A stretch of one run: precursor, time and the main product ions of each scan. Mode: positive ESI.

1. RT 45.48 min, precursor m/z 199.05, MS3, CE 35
85.9495(100), 170.7682(4), 181.2713(4)

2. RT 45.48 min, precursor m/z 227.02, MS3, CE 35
199.0489(100)

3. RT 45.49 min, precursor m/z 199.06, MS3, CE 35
85.9500(100), 114.0151(13), 170.4338(4), 171.0550(5)

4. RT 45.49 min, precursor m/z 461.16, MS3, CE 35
253.1225(4), 298.1768(7), 348.0736(55), 376.1501(8), 390.1730(15), 416.3255(6), 432.6711(6), 433.3376(100)

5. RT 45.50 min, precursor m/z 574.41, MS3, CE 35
348.1179(5), 411.2447(19), 416.2315(6), 433.2490(11), 461.2296(100), 489.2903(13), 528.6021(8), 529.4271(19), 546.3456(66), 556.1492(11)

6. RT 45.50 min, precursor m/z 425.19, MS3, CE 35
312.1427(46), 326.1149(40), 380.2449(5), 396.7300(8), 397.3370(100)

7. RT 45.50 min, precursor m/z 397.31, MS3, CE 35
253.2775(8), 267.1130(20), 281.1580(100), 312.1715(39), 326.1148(25), 380.2667(56)

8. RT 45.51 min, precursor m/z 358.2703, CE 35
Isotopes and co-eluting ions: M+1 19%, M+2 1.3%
199.1688(11), 227.0376(100)

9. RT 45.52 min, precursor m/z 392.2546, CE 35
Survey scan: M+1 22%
199.0569(20), 227.0232(100)

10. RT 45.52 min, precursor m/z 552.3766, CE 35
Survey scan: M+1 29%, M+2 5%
183.1409(5), 211.0721(24), 326.1757(100), 409.2634(9), 437.1938(78)

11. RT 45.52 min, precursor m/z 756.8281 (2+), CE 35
634.0065(10), 640.8535(13), 682.6705(30), 691.4413(100), 700.4547(14), 734.2029(24), 739.1516(42), 742.8024(17), 747.9743(67), 1280.6758(29)

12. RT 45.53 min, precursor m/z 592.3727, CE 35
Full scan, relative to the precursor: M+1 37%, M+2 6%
235.1079(13), 345.0920(8), 366.1506(32), 390.1192(26), 394.2441(26), 433.1646(19), 461.1628(100), 473.2610(11), 546.2635(9), 574.2734(40)

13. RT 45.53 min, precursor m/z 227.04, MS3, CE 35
199.0135(100)

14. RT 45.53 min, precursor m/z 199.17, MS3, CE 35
85.9025(100)

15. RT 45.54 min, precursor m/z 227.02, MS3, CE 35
199.0597(100)

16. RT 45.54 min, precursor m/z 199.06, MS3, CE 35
85.8674(100), 114.0976(14)

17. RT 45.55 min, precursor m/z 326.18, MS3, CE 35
183.1698(7), 211.1013(100)

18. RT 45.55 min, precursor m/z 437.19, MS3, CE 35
183.0643(5), 211.0644(16), 324.1862(87), 409.3492(100)

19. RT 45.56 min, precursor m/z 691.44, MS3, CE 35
570.9185(16), 589.4282(22), 617.0665(19), 633.7004(18), 635.5474(36), 668.7670(58), 669.7756(19), 673.9280(34), 677.5405(30), 682.4516(100)

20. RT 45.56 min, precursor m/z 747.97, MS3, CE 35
611.0280(8), 625.0667(13), 660.9683(6), 682.4638(34), 683.1319(16), 691.3140(100), 692.1169(26), 711.9582(7), 734.0720(25), 738.7888(17)

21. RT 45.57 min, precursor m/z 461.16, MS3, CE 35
253.1304(5), 298.1855(9), 303.2067(5), 348.1898(55), 376.1617(11), 390.2618(17), 416.3256(6), 433.2549(100)

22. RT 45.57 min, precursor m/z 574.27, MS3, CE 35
376.1335(11), 411.2027(31), 427.2042(10), 457.1916(8), 461.2228(100), 489.4023(8), 501.1124(8), 529.4072(36), 546.3511(91), 556.5212(34)

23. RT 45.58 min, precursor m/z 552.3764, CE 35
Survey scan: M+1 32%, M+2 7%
183.1427(5), 211.0531(26), 326.1487(100), 409.2703(9), 437.1837(72)

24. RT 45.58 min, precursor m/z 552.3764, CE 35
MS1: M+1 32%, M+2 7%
183.1470(4), 211.0468(24), 326.1549(100), 327.1762(16), 409.2197(7), 437.2296(77), 438.2064(16)

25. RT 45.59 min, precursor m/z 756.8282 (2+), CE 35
633.9053(14), 640.9109(17), 682.5695(23), 691.4523(100), 734.0853(38), 738.8304(36), 739.4735(24), 742.8825(22), 747.9018(85), 1280.5653(24)

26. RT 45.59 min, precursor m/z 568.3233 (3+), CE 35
486.9019(7), 524.6058(67), 525.2581(4), 680.4333(14), 729.9130(77), 786.4507(100)

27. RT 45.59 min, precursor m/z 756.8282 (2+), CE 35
640.9682(19), 682.7172(35), 691.5584(100), 692.6134(12), 733.7778(16), 734.5515(29), 739.1939(39), 748.1196(67), 1280.5533(23), 1281.6787(11)

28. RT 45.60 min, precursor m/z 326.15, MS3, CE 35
183.1507(9), 211.0725(100)

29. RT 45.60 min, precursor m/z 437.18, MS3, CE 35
211.1005(12), 324.1658(88), 408.7503(5), 409.3852(100)

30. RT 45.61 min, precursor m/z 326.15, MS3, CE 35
183.0613(9), 211.0068(100)

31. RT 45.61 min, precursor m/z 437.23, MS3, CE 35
183.0930(5), 211.0179(14), 324.1395(77), 409.3509(100)

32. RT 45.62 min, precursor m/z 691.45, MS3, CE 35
474.9697(17), 560.6406(22), 580.9230(13), 583.7203(20), 617.0792(16), 634.9533(18), 644.8304(13), 668.8975(21), 673.6548(31), 682.4514(100)

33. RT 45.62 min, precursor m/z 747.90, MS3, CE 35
573.6334(15), 610.7568(21), 617.8892(7), 624.9741(18), 646.4304(14), 673.6043(8), 682.3971(47), 691.3459(100), 691.9639(12), 733.9893(34)

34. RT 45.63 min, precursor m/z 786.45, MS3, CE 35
286.1051(54), 377.8068(56), 673.4117(100), 706.4896(29)

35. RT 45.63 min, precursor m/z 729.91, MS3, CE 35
567.4316(6), 616.8678(20), 623.8766(8), 673.4419(100), 680.4465(15), 707.1136(12), 715.9892(12)

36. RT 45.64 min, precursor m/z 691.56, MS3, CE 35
612.7221(20), 618.4314(24), 626.0358(67), 633.8887(20), 634.8862(58), 673.8589(43), 677.2571(32), 678.0733(21), 682.1644(100), 682.8823(34)

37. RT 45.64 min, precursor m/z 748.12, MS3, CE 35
342.1306(9), 611.1295(22), 624.7817(22), 627.3229(11), 653.6763(9), 669.3677(15), 682.7299(30), 691.6918(100), 711.8369(11), 734.0734(31)

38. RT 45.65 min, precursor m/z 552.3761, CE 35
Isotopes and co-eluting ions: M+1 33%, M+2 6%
183.1083(6), 211.0435(26), 326.1625(100), 409.3511(9), 437.1940(80)

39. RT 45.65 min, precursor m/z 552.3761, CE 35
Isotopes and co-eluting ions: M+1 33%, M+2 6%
183.0818(5), 211.0536(25), 326.1613(100), 327.2968(17), 409.3048(6), 437.2366(74), 438.2193(19)

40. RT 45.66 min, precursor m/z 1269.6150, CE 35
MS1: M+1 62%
705.7218(46), 791.2404(46), 837.7587(56), 900.0491(100), 949.6099(63), 1057.5930(41), 1180.3099(56), 1240.6399(42), 1251.0461(51), 1251.6786(65)

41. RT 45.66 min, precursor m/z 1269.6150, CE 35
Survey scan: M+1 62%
1001.6532(76), 1022.1931(62), 1146.1389(73), 1150.0166(100), 1164.9971(66), 1200.0227(77), 1213.0942(89), 1215.2655(57), 1226.2354(64), 1232.4666(87)

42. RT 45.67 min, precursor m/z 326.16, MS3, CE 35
183.0976(7), 211.0022(100)

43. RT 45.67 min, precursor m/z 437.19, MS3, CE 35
183.0598(7), 211.0192(21), 324.1519(88), 408.7703(5), 409.4147(100)

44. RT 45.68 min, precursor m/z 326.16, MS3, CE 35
183.1263(9), 211.0906(100)

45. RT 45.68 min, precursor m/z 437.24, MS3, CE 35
183.0806(6), 211.0570(18), 324.2535(80), 409.2920(100)

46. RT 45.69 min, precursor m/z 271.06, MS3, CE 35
145.0096(15), 148.9738(34), 152.9760(70), 159.0873(25), 186.9402(6), 215.0488(87), 225.1323(9), 227.0784(7), 243.1654(100), 253.0574(61)

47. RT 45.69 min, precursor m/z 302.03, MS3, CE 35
146.1509(15), 173.8979(100), 199.2811(15), 273.3104(31), 284.1703(27)

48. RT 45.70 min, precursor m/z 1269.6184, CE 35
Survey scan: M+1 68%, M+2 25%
364.2143(57), 879.9194(55), 957.6138(100), 985.9948(63), 1130.4731(50), 1183.3582(79), 1198.3909(91), 1225.7000(45), 1234.0344(51), 1252.4556(75)

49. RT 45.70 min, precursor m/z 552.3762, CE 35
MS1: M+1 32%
183.1375(4), 211.0347(25), 326.1451(100), 327.2032(14), 409.2274(6), 437.1857(72), 438.2366(14)

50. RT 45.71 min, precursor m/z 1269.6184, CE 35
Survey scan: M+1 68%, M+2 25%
984.4553(61), 1054.4486(68), 1061.4237(76), 1127.1597(78), 1130.6290(74), 1181.1770(100), 1220.5054(64), 1221.4746(67), 1227.3840(93), 1229.5850(59)

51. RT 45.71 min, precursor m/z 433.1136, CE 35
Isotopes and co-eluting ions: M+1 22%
271.0847(100)

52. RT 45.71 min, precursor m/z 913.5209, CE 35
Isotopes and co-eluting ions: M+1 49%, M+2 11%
426.2719(7), 539.4600(8), 610.3280(8), 620.4480(6), 630.4079(100), 638.3820(36), 691.4601(10), 709.3944(31), 729.4514(17), 895.4439(9)

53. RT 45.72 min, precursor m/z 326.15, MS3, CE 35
183.1489(7), 211.0115(100)

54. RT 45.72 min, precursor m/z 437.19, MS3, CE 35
183.1553(5), 211.0788(13), 227.0949(5), 295.2230(6), 324.2478(79), 409.3096(100)

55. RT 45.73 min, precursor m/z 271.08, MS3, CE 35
144.9313(10), 148.9304(19), 153.0057(78), 158.8947(14), 187.1030(18), 215.1138(100), 225.0077(7), 243.1304(74), 253.1494(35)

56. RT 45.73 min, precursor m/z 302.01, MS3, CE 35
146.0831(38), 174.0116(100), 284.2234(93)

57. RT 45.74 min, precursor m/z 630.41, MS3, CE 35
256.3892(10), 327.2401(48), 355.2025(67), 380.3377(13), 382.2535(9), 398.3577(14), 408.2876(58), 426.3008(100), 532.8771(8), 612.4504(45)

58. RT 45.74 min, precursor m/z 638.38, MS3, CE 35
440.4199(10), 468.4779(26), 523.4722(7), 525.2952(23), 539.3709(41), 576.2307(6), 593.3125(11), 602.2685(14), 610.4316(39), 620.4270(100)

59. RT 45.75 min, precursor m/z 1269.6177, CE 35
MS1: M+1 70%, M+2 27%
1155.3466(83), 1155.9656(100), 1194.5610(84), 1209.0605(77), 1216.7983(67), 1238.3864(64), 1242.0934(89), 1251.6084(93), 1252.5640(84), 1259.9036(96)

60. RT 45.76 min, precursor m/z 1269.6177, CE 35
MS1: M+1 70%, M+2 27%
614.9937(92), 615.6797(67), 930.5952(61), 1149.9501(66), 1153.5658(78), 1164.2216(73), 1170.3445(81), 1222.3243(69), 1251.7927(75), 1252.6033(100)

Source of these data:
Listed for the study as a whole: food metagenome, blank sample
MS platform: LTQ-FT (Thermo Fisher Scientific)
Sample: organism: food metagenome; food: Natto
Study: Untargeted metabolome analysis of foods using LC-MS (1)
